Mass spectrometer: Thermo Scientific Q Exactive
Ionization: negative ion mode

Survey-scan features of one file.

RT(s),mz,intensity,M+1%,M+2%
161,507.084,9.1e4,-,-
161,237.044,9.0e4,-,-
161,217.011,7.6e4,-,-
161,687.578,3.3e5,44,-
161,723.594,2.3e5,66,-
161,269.248,1.6e5,-,-
161,421.308,1.6e5,-,-
161,694.567,1.5e5,-,-
161,132.868,1.4e5,-,-
161,597.367,1.2e5,-,-
161,137.986,1.1e5,-,-
161,124.984,1.1e5,-,-
161,156.963,9.1e4,-,-
161,91.019,7.8e4,-,-
161,791.550,5.4e4,-,-
161,529.447,4.6e4,-,-
161,540.254,4.3e4,-,-
161,393.027,3.8e4,-,-
162,110.975,4.1e5,-,-
162,479.126,3.3e5,-,-
162,521.170,3.1e5,-,-
162,372.275,2.3e5,33,-
162,100.737,1.5e5,-,-
162,253.075,1.4e5,-,-
162,501.415,1.2e5,-,-
162,352.213,1.1e5,-,-
162,134.866,8.6e4,-,-
162,183.037,5.1e4,-,-
162,77.453,4.4e4,-,-
162,667.531,4.0e5,40,-
162,243.053,3.2e5,-,-
162,208.934,3.0e5,-,-
162,569.336,2.4e5,19,-
162,429.194,2.4e5,-,-
162,376.270,2.1e5,-,-
162,91.020,1.3e5,-,-
162,253.144,1.1e5,-,-
162,75.145,1.1e5,-,-
163,659.546,3.1e5,35,-
163,115.920,3.0e5,-,-
163,167.037,2.3e5,-,-
163,271.227,1.6e5,-,-
163,227.022,1.6e5,-,-
163,422.302,1.4e5,-,-
163,300.030,1.3e5,-,-
163,300.080,1.3e5,-,-
163,666.536,1.3e5,-,-
163,376.251,1.2e5,-,-
163,136.040,9.4e4,-,-
163,300.084,8.4e4,-,-
163,585.509,4.7e4,-,-
163,421.333,4.5e4,-,-
163,285.207,3.6e4,-,-
164,470.242,2.9e5,-,-
164,404.301,2.2e5,-,-
164,480.126,1.3e5,-,-
164,496.238,1.2e5,-,-
164,301.077,9.4e4,-,-
164,240.937,9.2e4,-,-
164,96.960,5.2e4,-,-
164,80.893,4.6e4,-,-
164,510.223,4.5e4,-,-
164,373.260,1.9e5,-,-
164,297.243,1.5e5,-,-
164,389.377,1.5e5,-,-
164,454.170,1.4e5,-,-
164,74.989,1.1e5,-,-
164,407.256,1.0e5,-,-
164,243.060,8.6e4,-,-
164,405.312,8.1e4,-,-
164,125.899,5.4e4,-,-
164,72.255,3.5e4,-,-
165,487.399,3.8e5,-,-
165,375.025,1.8e5,-,-
165,130.944,1.5e5,-,-
165,456.168,1.4e5,-,-
165,435.045,9.6e4,-,-
165,250.019,9.0e4,-,-
165,415.306,8.5e4,-,-
165,285.065,4.8e4,-,-
165,225.007,2.7e5,-,-
165,511.219,2.0e5,-,-
165,515.431,1.4e5,-,-
165,316.057,1.2e5,-,-
165,743.473,1.2e5,-,-
165,461.348,1.0e5,-,-
165,489.170,9.9e4,-,-
165,771.505,9.8e4,-,-
165,476.192,9.7e4,-,-
165,156.103,8.0e4,-,-
165,377.274,6.5e4,-,-
165,453.204,6.1e4,-,-
165,451.306,5.5e4,-,-
165,299.050,4.7e4,-,-
166,449.173,3.3e5,27,41
166,279.123,2.9e5,-,-
166,418.600,1.6e5,-,-
166,146.908,1.6e5,-,-
166,210.931,1.4e5,-,-
166,433.011,1.1e5,-,-
166,495.120,1.1e5,-,-
166,493.122,1.1e5,-,-
166,371.280,9.4e4,-,-
166,167.851,9.2e4,-,-
166,403.269,9.1e4,-,-
166,443.223,8.3e4,-,-
166,772.509,7.9e4,-,-
166,213.784,7.5e4,-,-
166,459.202,5.6e4,-,-
166,129.055,3.2e5,-,-
166,164.035,1.7e5,-,-
166,215.014,1.3e5,-,-
166,269.088,8.3e4,-,-
166,224.056,7.4e4,-,-
166,109.040,7.2e4,-,-
166,176.817,7.2e4,-,-
166,163.896,6.2e4,-,-
166,122.024,6.0e4,-,-
166,133.066,5.9e4,-,-
166,106.041,5.7e4,-,-
166,471.246,5.5e4,-,-
166,141.067,5.5e4,-,-
166,487.172,5.2e4,-,-
166,171.847,5.2e4,-,-
167,333.228,1.9e5,-,-
167,163.076,1.4e5,-,-
167,169.849,1.3e5,-,-
167,317.054,7.5e4,-,-
167,457.186,6.9e4,-,-
167,436.291,6.8e4,-,-
167,217.011,6.2e4,-,-
167,213.015,5.9e4,-,-
167,122.975,5.9e4,-,-
167,192.049,5.3e4,-,-
167,385.045,5.0e4,-,-
167,512.268,4.7e4,-,-
167,472.889,4.5e4,-,-
167,275.036,4.5e4,-,-
167,255.054,4.4e4,-,-
167,200.092,4.4e4,-,-
168,165.055,1.8e5,-,-
168,178.815,1.3e5,-,-
168,221.104,1.1e5,-,-
168,333.091,7.7e4,-,-
168,259.731,6.2e4,-,-
168,211.786,5.6e4,-,-
168,199.134,5.6e4,-,-
168,168.030,4.4e4,-,-
168,215.837,3.8e4,-,-
168,473.546,3.8e4,-,-
168,127.076,3.7e4,-,-
168,433.316,3.7e5,29,-
168,445.199,3.3e5,31,-
168,239.176,2.7e5,-,-
168,301.005,9.9e4,-,-
168,203.082,8.2e4,-,-
168,378.053,6.6e4,-,-
168,148.906,6.2e4,-,-
168,421.154,6.1e4,-,-
168,169.087,6.1e4,-,-
168,156.005,5.6e4,-,-
168,235.181,5.5e4,-,-
168,266.078,5.4e4,-,-
168,117.055,5.2e4,-,-
168,99.926,4.8e4,-,-
168,100.933,4.8e4,-,-
168,465.104,4.3e4,-,-
168,169.833,4.2e4,-,-
168,145.087,4.1e4,-,-
168,136.863,4.0e4,-,-
168,118.918,3.7e4,-,-
169,123.902,1.5e5,-,-
169,448.173,1.2e5,-,-
169,132.082,9.1e4,-,-
169,445.186,8.5e4,-,-
169,209.067,7.1e4,-,-
169,125.900,7.1e4,-,-
169,176.071,6.1e4,-,-
169,373.295,5.6e4,-,-
169,242.176,4.8e4,-,-
169,119.035,4.7e4,-,-
169,161.108,4.4e4,-,-
169,180.030,3.7e4,-,-
169,255.735,3.6e4,-,-
169,166.014,7.9e4,-,-
169,454.051,6.8e4,-,-
169,165.894,5.5e4,-,-
169,385.178,5.3e4,-,-
169,467.102,5.0e4,-,-
169,257.733,4.5e4,-,-
169,120.045,3.8e4,-,-
169,213.149,3.7e4,-,-
169,183.004,3.6e4,-,-
169,103.040,3.6e4,-,-
170,149.060,7.7e4,-,-
170,512.289,4.1e4,-,-
170,96.977,1.3e5,-,-
170,206.009,6.4e4,-,-
170,255.009,3.9e4,-,-
171,163.015,3.9e4,-,-
172,226.061,3.9e5,8,-
172,255.171,4.1e4,-,-
172,151.006,3.7e4,-,-
172,491.358,1.9e5,29,-
172,150.009,6.0e4,-,-
172,94.951,5.5e4,-,-
172,107.050,5.0e4,-,-
172,114.019,4.7e4,-,-
172,157.040,3.9e4,-,-
173,101.024,3.6e5,6,-
173,169.098,2.4e5,-,-
173,142.087,1.7e5,9,-
174,167.037,3.2e5,-,-
174,136.015,6.2e4,-,-
175,218.046,2.2e5,13,-
175,301.060,6.5e4,-,-
175,242.038,5.5e4,-,-
175,466.301,4.5e4,-,-
175,281.041,3.6e4,-,-
175,463.327,4.1e5,23,-
175,129.092,1.7e5,-,-
176,217.062,1.0e5,-,-
176,136.026,6.9e4,-,-
176,122.024,5.3e4,-,-
177,181.035,5.0e4,-,-
177,146.024,3.7e5,9,-
177,182.046,2.2e5,-,-
177,138.056,5.1e4,-,-
178,380.032,4.3e4,-,-
179,146.061,1.2e5,11,-
179,339.927,3.7e4,-,-
179,158.124,1.7e5,-,-
179,219.105,8.1e4,-,-
179,155.082,5.3e4,-,-
179,139.007,4.0e4,-,-
180,311.150,5.9e4,-,-
180,100.004,4.2e4,-,-
180,169.077,3.6e4,-,-
181,885.548,1.3e5,53,16
181,128.071,4.7e4,-,-
182,158.125,2.6e5,-,-
182,514.283,9.0e4,23,-
182,114.936,4.1e5,-,-
182,790.539,6.6e4,62,-
182,108.045,4.7e4,-,-
182,272.883,4.0e4,-,-
183,766.539,2.6e5,44,13
183,762.507,1.0e5,48,-
183,171.102,7.3e4,-,-
183,175.059,5.3e4,-,-
183,139.015,4.0e4,-,-
184,157.997,3.5e5,-,-
184,158.124,3.4e5,12,-
184,738.507,7.5e4,47,-
184,764.524,5.0e4,43,-
184,209.045,4.9e4,-,-
184,94.951,4.7e4,-,-
184,345.087,4.5e4,-,-
184,93.009,4.1e4,-,-
184,181.077,7.0e4,-,-
184,166.051,4.2e4,-,-
184,206.082,4.2e4,-,-
185,158.125,3.5e5,11,-
185,242.176,9.5e4,-,-
185,167.061,5.1e4,-,-
185,157.087,5.1e4,-,-
185,98.024,1.5e5,-,-
185,134.894,1.3e5,-,-
185,870.585,6.6e4,55,-
185,71.013,5.5e4,-,-
185,120.056,4.9e4,-,-
185,136.891,4.3e4,-,-
185,864.574,4.1e4,55,-
186,157.998,3.0e5,-,-
186,172.040,1.8e5,11,-
186,85.029,1.6e5,-,-
186,137.024,1.5e5,-,-
186,93.034,1.3e5,-,-
186,92.025,1.2e5,-,-
186,868.606,1.0e5,57,-
186,840.575,9.9e4,47,-
186,210.931,8.5e4,-,-
186,81.045,7.7e4,-,-
186,241.073,6.5e4,-,-
186,842.555,5.9e4,53,-
186,84.020,5.8e4,-,-
186,816.575,5.5e4,57,-
186,235.181,5.5e4,-,-
186,197.093,3.8e4,-,-
186,161.035,3.7e4,-,-
186,215.082,3.6e4,-,-
187,208.934,2.4e5,-,-
187,224.165,1.7e5,15,-
187,149.001,1.4e5,-,-
187,91.022,9.4e4,-,-
187,242.103,7.3e4,-,-
187,250.981,7.1e4,-,-
187,222.052,7.1e4,-,-
187,94.951,7.0e4,-,-
187,167.020,6.7e4,-,-
187,239.032,6.1e4,-,-
187,242.007,4.5e4,-,-
187,170.082,4.2e4,-,-
187,150.056,4.2e4,-,-
187,186.077,3.7e4,-,-
187,286.912,5.2e4,-,-
187,425.123,3.7e4,-,-
187,113.035,3.6e4,-,-
188,127.897,7.2e4,-,-
188,95.010,7.2e4,-,-
189,320.047,8.1e4,-,-
189,236.953,7.5e4,-,-
189,295.085,3.5e4,-,-
189,313.931,2.1e5,-,-
189,125.900,2.0e5,-,-
189,166.983,1.6e5,-,-
190,125.899,1.4e5,-,-
190,148.906,8.9e4,-,-
190,135.031,5.6e4,-,-
190,158.125,8.9e4,-,-
190,119.035,6.0e4,-,-
190,217.003,4.5e4,-,-
191,278.000,2.8e5,-,-
191,144.066,4.8e4,-,-
191,227.005,4.0e4,-,-
191,71.013,3.9e4,-,-
192,237.950,4.3e4,-,-
192,201.025,3.8e4,-,-
192,232.924,1.3e5,-,-
192,178.983,4.9e4,-,-
192,197.994,4.5e4,-,-
192,355.978,4.2e4,-,-
192,217.836,3.6e4,-,-
193,99.006,3.0e5,-,-
193,232.979,1.7e5,-,-
193,181.009,1.2e5,-,-
193,174.954,9.9e4,-,-
193,148.906,9.8e4,-,-
193,156.991,8.3e4,-,-
193,95.010,6.5e4,-,-
193,204.970,6.3e4,-,-
193,100.985,5.4e4,-,-
193,162.960,4.4e4,-,-
193,188.939,4.1e4,-,-
194,96.977,1.5e5,-,-
194,173.957,1.5e5,13,-
194,251.013,9.9e4,-,-
194,155.947,7.8e4,-,-
194,215.837,7.3e4,-,-
194,113.022,6.9e4,-,-
194,186.973,6.2e4,-,-
195,116.071,1.2e5,-,-
195,148.906,1.0e5,-,-
195,149.944,5.2e4,-,-
195,156.944,4.7e4,-,-
196,146.908,2.2e5,-,-
196,147.946,1.0e5,-,-
196,119.035,5.5e4,-,-
197,135.045,7.2e4,-,-
197,221.030,6.6e4,-,-
197,194.939,5.9e4,-,-
197,310.902,5.6e4,-,-
197,169.849,3.7e5,-,-
197,108.996,3.1e5,-,-
197,254.961,7.2e4,-,-
197,95.010,6.9e4,-,-
197,71.013,4.3e4,-,-
197,340.924,3.6e4,-,-
198,157.997,3.9e5,-,-
198,163.896,8.7e4,-,-
198,248.080,5.9e4,-,-
198,292.891,3.5e4,-,-
199,165.894,7.4e4,-,-
199,169.017,6.3e4,-,-
199,72.009,6.1e4,-,-
199,94.951,5.8e4,-,-
199,85.974,3.7e4,-,-
199,129.005,3.6e4,-,-
200,167.851,2.7e5,-,-
200,96.020,3.5e4,-,-
200,171.847,1.2e5,-,-
200,188.035,8.2e4,-,-
200,176.983,4.6e4,-,-
202,330.861,1.9e5,17,99
202,222.764,1.2e5,-,-
202,301.683,9.4e4,-,-
202,135.045,8.2e4,-,-
202,182.824,8.2e4,-,-
202,336.978,3.9e4,-,-
202,294.931,1.7e5,-,-
202,296.929,1.7e5,-,-
202,303.681,1.2e5,-,-
202,305.023,7.1e4,-,-
202,253.883,5.7e4,-,-
203,305.679,6.8e4,-,-
203,255.881,5.4e4,-,-
203,338.976,4.7e4,-,-
203,71.013,4.5e4,-,-
203,190.087,3.0e5,12,-
203,224.762,9.8e4,-,-
